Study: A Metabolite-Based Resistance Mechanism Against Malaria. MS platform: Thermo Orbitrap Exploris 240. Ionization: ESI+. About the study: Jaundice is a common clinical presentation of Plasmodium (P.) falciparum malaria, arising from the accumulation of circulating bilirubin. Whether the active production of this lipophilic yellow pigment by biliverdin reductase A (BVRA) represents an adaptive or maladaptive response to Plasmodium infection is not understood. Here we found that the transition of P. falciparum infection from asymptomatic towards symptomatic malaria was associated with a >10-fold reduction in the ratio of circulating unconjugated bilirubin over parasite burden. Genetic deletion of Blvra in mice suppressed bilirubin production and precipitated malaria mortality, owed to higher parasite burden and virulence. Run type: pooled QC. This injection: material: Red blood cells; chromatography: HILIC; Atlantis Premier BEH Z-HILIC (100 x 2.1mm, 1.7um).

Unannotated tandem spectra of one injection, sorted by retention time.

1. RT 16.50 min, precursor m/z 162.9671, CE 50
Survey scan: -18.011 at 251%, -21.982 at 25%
49.9568;89
50.7460;94
65.2796;99
67.8835;95
103.3294;100

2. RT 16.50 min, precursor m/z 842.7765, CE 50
100.9896;17
110.0712;100
120.0812;19
129.1030;22
234.8413;17
330.3983;16
397.4341;19

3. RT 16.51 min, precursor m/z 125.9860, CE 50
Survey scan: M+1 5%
45.0807;100
52.3297;88
53.8882;90
58.0552;97
106.9581;93

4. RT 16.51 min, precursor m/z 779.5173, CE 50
457.5539;79
545.7181;85
766.7653;100

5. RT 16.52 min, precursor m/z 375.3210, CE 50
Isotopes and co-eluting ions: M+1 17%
136.8760;96
151.0385;96
311.6623;100
372.7212;96

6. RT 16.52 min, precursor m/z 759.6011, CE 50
528.6230;100
532.5396;97
622.8552;93

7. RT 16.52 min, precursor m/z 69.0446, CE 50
41.1871;12
58.7501;11
69.0446;100

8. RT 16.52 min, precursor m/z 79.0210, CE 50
68.3334;20
79.0211;100

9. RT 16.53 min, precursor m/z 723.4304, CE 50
84.0452;35
84.0809;52
86.0962;63
110.0715;100
120.0808;43
239.2039;34
627.5458;34

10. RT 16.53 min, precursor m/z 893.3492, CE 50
905.4802;82
1384.7860;90
2974.9592;100

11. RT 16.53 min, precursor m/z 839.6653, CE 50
91.8861;97
96.9349;79
104.9168;100
110.0713;94
129.1031;92
427.9539;74

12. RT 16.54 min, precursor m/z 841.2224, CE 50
829.4290;100

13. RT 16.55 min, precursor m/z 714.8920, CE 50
625.7069;100

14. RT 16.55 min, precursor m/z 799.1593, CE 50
435.7170;97
435.8017;100

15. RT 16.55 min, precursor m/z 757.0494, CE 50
84.0806;60
86.0961;48
110.0715;100
120.0807;40
129.1024;31
224.9953;27

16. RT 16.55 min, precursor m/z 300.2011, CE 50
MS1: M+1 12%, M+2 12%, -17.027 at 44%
76.9131;84
89.0596;95
113.0065;100
164.1808;86
170.1055;87
203.0706;89

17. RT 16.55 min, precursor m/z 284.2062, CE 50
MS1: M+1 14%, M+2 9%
65.8458;98
224.1787;100

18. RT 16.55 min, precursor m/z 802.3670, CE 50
84.0805;93
86.0965;50
110.0715;100
125.9199;43
129.1031;87
254.1180;44
268.8172;38

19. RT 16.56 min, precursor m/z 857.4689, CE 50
846.0077;100

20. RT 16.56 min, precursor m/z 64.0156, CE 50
47.0930;100

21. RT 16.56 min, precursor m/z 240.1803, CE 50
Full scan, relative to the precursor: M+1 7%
96.2433;100
110.5670;97
174.5646;98

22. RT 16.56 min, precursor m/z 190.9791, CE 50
75.1382;47
105.9629;100

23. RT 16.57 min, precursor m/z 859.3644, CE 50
104.8798;37
110.0714;100
129.1024;55
353.0781;33
610.1646;38

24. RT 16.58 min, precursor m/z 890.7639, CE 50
412.3281;84
449.2551;97
741.4276;100

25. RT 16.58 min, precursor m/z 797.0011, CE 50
797.0571;100
1368.1150;80

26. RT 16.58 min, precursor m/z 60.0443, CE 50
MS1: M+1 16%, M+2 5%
42.0337;2
43.0178;37
60.0443;100

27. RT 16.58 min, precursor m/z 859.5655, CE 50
110.0716;100
120.0806;71
129.1026;67
136.8199;41
163.0298;41
251.9859;44
267.8582;45
362.8333;42
646.6924;50

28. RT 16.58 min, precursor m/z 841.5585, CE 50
445.8613;82
724.4093;100

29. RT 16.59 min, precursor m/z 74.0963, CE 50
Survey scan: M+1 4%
46.0651;10
74.0964;100

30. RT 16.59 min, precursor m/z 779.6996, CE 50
421.4308;92
697.2335;100

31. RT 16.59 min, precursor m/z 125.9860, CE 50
81.9362;51
84.9597;99
108.0448;100

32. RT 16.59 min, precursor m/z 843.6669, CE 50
848.3162;92
2043.8188;100

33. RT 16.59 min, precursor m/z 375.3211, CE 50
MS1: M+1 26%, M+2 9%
132.1750;100
133.9266;91
195.8165;89
338.8416;91

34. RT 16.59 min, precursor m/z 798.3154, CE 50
84.0807;48
86.0967;36
110.0713;100
120.0808;36
201.0429;26
522.1031;25

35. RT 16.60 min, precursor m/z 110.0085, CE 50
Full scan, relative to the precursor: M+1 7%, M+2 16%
43.3739;98
72.8639;100

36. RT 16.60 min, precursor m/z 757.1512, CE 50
83.8871;45
84.0809;88
86.0960;64
110.0708;100
120.0793;54
125.0052;46
577.3591;64

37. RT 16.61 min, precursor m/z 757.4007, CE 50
84.0808;70
86.0962;48
110.0714;100
129.1019;51
136.0873;26
209.0601;29

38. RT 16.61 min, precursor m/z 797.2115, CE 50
425.7244;87
462.6931;86
479.4189;98
486.6212;76
589.5038;85
655.7966;100
665.8512;95
703.1800;84
735.4865;75
760.9741;88

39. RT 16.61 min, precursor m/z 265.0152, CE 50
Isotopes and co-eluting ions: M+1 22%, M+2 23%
66.9476;35
148.0517;34
190.9898;38
218.9841;100
241.9986;34

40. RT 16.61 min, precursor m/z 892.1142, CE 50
110.0710;100
120.0810;39
129.1027;31

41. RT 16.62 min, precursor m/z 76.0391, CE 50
65.3498;28
76.0392;100

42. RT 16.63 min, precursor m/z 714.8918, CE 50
533.3932;100

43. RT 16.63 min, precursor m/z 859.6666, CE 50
735.3723;100

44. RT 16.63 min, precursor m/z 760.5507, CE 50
84.0806;53
110.0714;100
120.0806;47
247.1321;34
279.1521;30
334.3631;33
399.4633;31
708.3061;38

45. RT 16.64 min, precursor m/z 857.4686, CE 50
789.9719;100
790.4838;87

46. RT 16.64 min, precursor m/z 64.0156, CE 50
48.9826;100

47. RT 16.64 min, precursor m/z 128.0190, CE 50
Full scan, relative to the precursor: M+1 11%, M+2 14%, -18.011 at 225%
47.3094;30
47.4217;30
64.1135;28
79.2751;28
82.0652;100
90.2976;29
126.3207;35

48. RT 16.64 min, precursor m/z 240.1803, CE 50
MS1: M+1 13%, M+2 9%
50.6012;77
50.7853;72
55.4495;83
66.3100;67
84.9597;100

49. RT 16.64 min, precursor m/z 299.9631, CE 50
54.0438;74
81.0814;73
85.9136;72
89.0596;100

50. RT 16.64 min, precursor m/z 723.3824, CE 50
84.0805;83
110.0714;100
161.0031;57
194.9642;54
260.9846;60
367.2794;64
536.4337;69

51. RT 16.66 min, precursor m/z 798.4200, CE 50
84.0804;79
86.0965;63
110.0715;100
120.0813;38
336.9244;35

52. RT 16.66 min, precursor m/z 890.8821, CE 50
520.7570;100
540.7590;93

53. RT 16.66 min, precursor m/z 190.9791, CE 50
44.4097;45
66.9000;49
105.9632;100
161.8720;63

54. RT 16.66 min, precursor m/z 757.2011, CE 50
86.0966;51
110.0714;100
120.0810;48
224.7628;38
398.7818;38
428.2404;37

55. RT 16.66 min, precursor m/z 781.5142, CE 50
834.9815;83
846.7796;85
1388.1860;95
2753.6047;100

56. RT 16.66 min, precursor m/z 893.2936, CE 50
446.6848;89
484.9344;80
778.8008;100

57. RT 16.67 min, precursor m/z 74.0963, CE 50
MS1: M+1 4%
46.0650;11
74.0964;100

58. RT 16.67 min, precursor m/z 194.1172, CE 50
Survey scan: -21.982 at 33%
58.0652;41
107.0493;27
135.0440;100
194.1172;65

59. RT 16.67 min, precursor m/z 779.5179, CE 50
646.2648;96
686.0463;100

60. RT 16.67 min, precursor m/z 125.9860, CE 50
56.0795;52
59.0272;50
108.0446;100

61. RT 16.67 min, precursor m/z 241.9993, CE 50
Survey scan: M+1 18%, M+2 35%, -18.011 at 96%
85.0974;58
149.0481;66
218.9829;100
237.9438;72

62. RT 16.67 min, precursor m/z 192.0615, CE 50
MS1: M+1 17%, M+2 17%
52.6356;81
71.4255;85
101.7314;86
119.7586;100
135.4435;80
140.0401;77

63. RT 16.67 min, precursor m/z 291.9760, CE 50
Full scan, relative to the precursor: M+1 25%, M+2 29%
50.3168;75
52.6511;78
58.0224;75
104.3021;92
228.4181;100

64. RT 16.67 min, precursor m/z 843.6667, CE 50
110.0710;100
120.0812;23
129.1030;29
456.2443;10

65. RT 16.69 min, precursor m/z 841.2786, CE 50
518.9559;98
527.2794;97
559.4484;94
713.2576;100

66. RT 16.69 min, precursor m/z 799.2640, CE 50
406.5006;100

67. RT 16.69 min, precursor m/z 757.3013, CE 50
80.8296;61
91.5395;81
110.0713;100
110.5137;67

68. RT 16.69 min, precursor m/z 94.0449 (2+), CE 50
59.5210;8
62.0237;35
71.0290;100
71.5295;5
73.5317;18
80.0345;6
82.0138;4
82.5370;48
94.0453;10
129.8661;4

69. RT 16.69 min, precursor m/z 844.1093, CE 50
505.7299;76
535.0378;100
583.6748;90

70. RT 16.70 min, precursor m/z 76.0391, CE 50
44.4849;41
58.0653;42
64.2542;34
76.0394;100

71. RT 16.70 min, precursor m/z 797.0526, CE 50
84.0810;71
86.0966;61
93.0447;30
110.0713;100
120.0812;56
217.8551;28
447.5415;28
723.9039;29

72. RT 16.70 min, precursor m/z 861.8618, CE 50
110.0713;100
124.0117;32
129.1020;56

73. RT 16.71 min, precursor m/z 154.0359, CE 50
73.0268;68
84.0112;79
85.0145;100
106.9998;77

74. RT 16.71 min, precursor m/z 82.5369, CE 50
42.0338;100
42.4349;13
48.2900;12
71.8845;12
74.0037;12

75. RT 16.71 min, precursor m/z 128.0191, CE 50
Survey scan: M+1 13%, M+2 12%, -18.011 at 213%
55.0544;37
82.0651;100
100.0243;43

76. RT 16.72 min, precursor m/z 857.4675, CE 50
915.4547;84
2100.5273;95
2871.7634;100

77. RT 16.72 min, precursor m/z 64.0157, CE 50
49.4445;95
54.7506;100

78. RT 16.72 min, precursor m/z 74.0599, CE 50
46.0651;100
74.0602;9

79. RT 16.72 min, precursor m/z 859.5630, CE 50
1122.2357;84
2666.4387;89
3540.0532;100

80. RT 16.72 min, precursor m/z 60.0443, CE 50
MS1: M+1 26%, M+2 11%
42.0337;1
43.0178;36
60.0443;100

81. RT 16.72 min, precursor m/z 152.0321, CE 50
68.9820;28
69.9827;68
82.0137;22
83.0144;70
87.9933;60
101.0251;50
106.0044;19
111.0096;63
128.0195;19
129.0205;100

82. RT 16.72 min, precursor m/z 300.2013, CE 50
179.9319;100
224.0267;70
235.9210;74
289.7622;69

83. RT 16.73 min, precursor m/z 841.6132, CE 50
592.0649;100
815.2932;100

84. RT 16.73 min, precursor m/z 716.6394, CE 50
94.8576;100
170.2438;88

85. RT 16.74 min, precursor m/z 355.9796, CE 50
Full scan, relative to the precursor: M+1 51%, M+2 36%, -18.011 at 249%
59.1375;59
92.6433;74
103.3126;53
107.2430;54
127.3049;57
131.5670;51
204.0884;57
228.4255;100

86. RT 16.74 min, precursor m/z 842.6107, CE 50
110.0712;100
120.0810;22
129.1015;26
160.5697;13

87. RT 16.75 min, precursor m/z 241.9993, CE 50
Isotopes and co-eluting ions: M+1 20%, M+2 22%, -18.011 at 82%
72.7244;82
86.7190;81
90.1698;89
97.9582;100
136.6717;100
147.6315;89

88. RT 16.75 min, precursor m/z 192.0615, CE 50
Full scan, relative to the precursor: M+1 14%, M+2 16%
52.2708;79
59.3745;84
64.1108;100
116.2747;82

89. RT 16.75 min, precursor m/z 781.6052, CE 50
401.3741;79
425.0776;80
468.5552;82
503.8801;79
639.8538;99
669.0615;84
681.9969;78
749.4546;96
761.9476;100
764.9641;83

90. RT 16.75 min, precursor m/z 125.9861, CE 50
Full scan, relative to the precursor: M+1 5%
40.0980;40
51.2112;37
52.3444;41
57.1674;38
93.7026;45
108.0444;100

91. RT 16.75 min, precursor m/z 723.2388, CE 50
110.0705;100
151.0575;86
408.8250;98
605.9708;96
682.0790;90

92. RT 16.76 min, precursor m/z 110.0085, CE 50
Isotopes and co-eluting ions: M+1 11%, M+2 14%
52.1950;89
54.1665;100
72.7325;89
78.9661;95

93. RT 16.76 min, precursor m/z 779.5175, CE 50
401.3469;100

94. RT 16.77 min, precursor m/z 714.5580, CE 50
1320.5142;76
1459.9155;96
5810.0649;100

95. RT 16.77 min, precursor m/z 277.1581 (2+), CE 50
77.7119;29
82.7524;27
84.0809;100
136.0753;29
166.2091;24
175.1187;45
228.4195;27
334.8469;28

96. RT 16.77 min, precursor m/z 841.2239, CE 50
110.0712;100
120.0812;28
129.1025;23
472.4250;8

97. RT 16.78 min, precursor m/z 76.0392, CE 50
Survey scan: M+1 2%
41.3507;84
43.6266;68
45.4850;70
46.8265;76
53.5728;71
57.0429;73
62.8292;74
65.9647;81
70.4088;75
76.0399;100

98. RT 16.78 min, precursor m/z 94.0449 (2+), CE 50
61.9104;8
62.0239;32
70.4430;8
71.0290;100
71.5303;9
73.5318;15
82.5369;47
94.0453;31

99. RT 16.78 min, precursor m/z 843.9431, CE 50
587.8744;100

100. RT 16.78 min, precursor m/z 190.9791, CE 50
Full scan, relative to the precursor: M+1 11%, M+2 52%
47.9308;52
94.1212;55
105.9634;100
120.0370;54

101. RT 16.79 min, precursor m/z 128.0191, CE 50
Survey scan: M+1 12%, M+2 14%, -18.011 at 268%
82.0653;100
110.9671;30

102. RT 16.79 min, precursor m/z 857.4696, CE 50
424.8465;74
531.4459;72
691.4261;70
726.4398;78
743.4515;76
790.4873;100
808.5215;91

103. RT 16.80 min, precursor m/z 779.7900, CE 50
475.5731;98
492.9810;80
573.6969;89
653.0605;83
675.1324;76
684.0146;89
687.2751;76
731.1898;80
742.2854;100
761.2960;93

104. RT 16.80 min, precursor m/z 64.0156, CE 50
40.3068;100
41.8487;87
42.0914;89
43.6760;87
46.1874;97
46.2291;93
51.2782;85
53.6583;100
58.6639;87
62.0036;83

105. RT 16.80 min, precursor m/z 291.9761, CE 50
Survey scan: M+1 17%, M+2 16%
66.0260;63
97.5808;64
129.5045;67
155.0269;62
178.7692;69
228.4313;100
282.9456;82

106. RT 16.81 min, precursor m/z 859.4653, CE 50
483.7223;100

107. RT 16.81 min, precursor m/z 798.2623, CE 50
410.6381;77
433.3083;74
474.2483;68
529.1331;76
555.7437;79
577.0482;100
590.3098;66
629.5548;79
670.2800;76
758.9678;67

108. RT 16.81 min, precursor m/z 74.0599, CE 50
46.0651;100
74.0602;7

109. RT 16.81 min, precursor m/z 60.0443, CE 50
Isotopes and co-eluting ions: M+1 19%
42.0337;2
43.0178;36
60.0443;100

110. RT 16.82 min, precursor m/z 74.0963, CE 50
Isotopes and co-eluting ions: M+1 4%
46.0651;10
74.0964;100

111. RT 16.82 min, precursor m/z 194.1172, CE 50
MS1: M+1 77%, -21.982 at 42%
58.0652;29
107.0492;24
135.0439;100
194.1171;48

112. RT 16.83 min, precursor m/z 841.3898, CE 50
713.4145;100

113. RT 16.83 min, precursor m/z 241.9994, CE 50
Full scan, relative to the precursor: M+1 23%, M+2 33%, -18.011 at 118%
54.0381;83
145.0128;100

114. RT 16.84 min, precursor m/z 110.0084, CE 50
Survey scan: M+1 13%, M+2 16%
58.5675;99
64.9316;86
70.3975;83
83.2728;83
101.4345;100

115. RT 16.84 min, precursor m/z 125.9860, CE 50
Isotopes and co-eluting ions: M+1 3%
44.3204;43
84.9599;92
96.4509;36
104.3554;41
108.0442;100

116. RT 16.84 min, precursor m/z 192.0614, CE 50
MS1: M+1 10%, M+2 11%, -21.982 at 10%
44.0412;100
96.9680;98
131.1051;92

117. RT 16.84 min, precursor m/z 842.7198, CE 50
102.1390;15
110.0710;100
120.0806;36
129.1020;33

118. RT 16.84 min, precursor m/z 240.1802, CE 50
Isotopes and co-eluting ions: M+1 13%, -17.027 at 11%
57.2282;69
71.7575;63
86.5911;63
100.5053;62
160.5602;68
167.6986;78
215.4313;63
218.5293;64
228.4144;100
228.4411;63
